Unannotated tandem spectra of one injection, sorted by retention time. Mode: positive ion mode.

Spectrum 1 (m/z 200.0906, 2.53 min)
140.091 480
157.971 82
159.052 999
164.110 176
172.113 186
182.222 536

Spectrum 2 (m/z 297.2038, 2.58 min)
103.066 294
132.992 175
137.122 36
147.097 165
177.063 295
191.141 107
195.150 85
205.165 64
209.023 91
223.250 43
237.002 46
239.229 86
251.244 68
253.218 99
261.240 163
265.148 167
279.251 999
280.183 85

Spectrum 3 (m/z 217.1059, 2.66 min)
72.078 42
85.032 79
124.092 59
125.060 51
128.126 210
143.166 205
155.102 512
157.958 60
173.126 687
174.073 103
185.131 101
199.118 999
200.107 26

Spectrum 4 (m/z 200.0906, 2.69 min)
70.996 140
87.103 80
123.128 20
124.119 218
127.097 84
131.021 84
138.172 92
139.172 254
140.080 114
164.063 215
168.130 158
171.038 163
181.176 451
182.154 999
183.108 123

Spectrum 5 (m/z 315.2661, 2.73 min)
254.213 999
315.266 214

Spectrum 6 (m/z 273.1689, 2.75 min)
86.042 57
143.084 99
145.034 147
153.161 64
167.085 46
175.075 199
183.949 116
185.127 114
203.187 111
212.089 223
214.245 106
215.154 194
217.112 56
226.918 48
228.156 309
241.180 46
245.264 198
255.227 999

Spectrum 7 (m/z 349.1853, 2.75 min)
132.995 64
136.123 49
149.112 56
173.193 262
190.880 61
233.196 245
247.178 90
257.259 82
265.250 84
278.247 75
288.211 150
290.347 92
291.054 66
305.306 147
313.161 166
317.329 298
321.035 112
331.243 999

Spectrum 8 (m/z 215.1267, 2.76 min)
111.122 40
114.101 98
132.908 239
139.141 51
141.076 57
143.999 82
153.189 617
159.156 64
179.216 100
183.186 573
197.141 999

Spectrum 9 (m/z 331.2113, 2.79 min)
98.985 14
104.993 19
126.092 5
172.066 5
179.818 6
185.130 18
186.820 6
187.145 6
199.146 7
203.109 11
212.172 7
256.720 7
270.208 30
296.012 5
302.994 6
324.004 6
331.211 999

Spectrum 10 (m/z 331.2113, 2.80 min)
177.026 122
185.136 538
187.209 95
193.048 65
199.131 71
203.119 96
225.135 85
232.226 90
243.116 81
249.057 238
252.967 137
254.971 277
263.018 143
269.195 91
270.167 917
299.285 93
313.093 999
313.781 121

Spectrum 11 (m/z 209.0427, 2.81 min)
59.008 27
72.071 999
81.060 93
84.113 75
120.122 63
123.125 48
134.056 141
138.126 22
140.183 39
148.930 59
163.995 937
191.185 303
192.197 69

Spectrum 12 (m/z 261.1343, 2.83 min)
151.106 97
155.022 938
173.032 398
177.184 55
178.144 79
185.171 89
189.045 69
193.181 65
197.006 138
199.171 130
200.216 162
203.116 31
216.203 138
229.289 115
243.176 999
250.074 164

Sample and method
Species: Homo sapiens
Acquired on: LTQ Orbitrap Velos
Time: 48 h
Strain: HEK293T
Treatment: viral protein NSP8 plasmid
Material: cells
Title: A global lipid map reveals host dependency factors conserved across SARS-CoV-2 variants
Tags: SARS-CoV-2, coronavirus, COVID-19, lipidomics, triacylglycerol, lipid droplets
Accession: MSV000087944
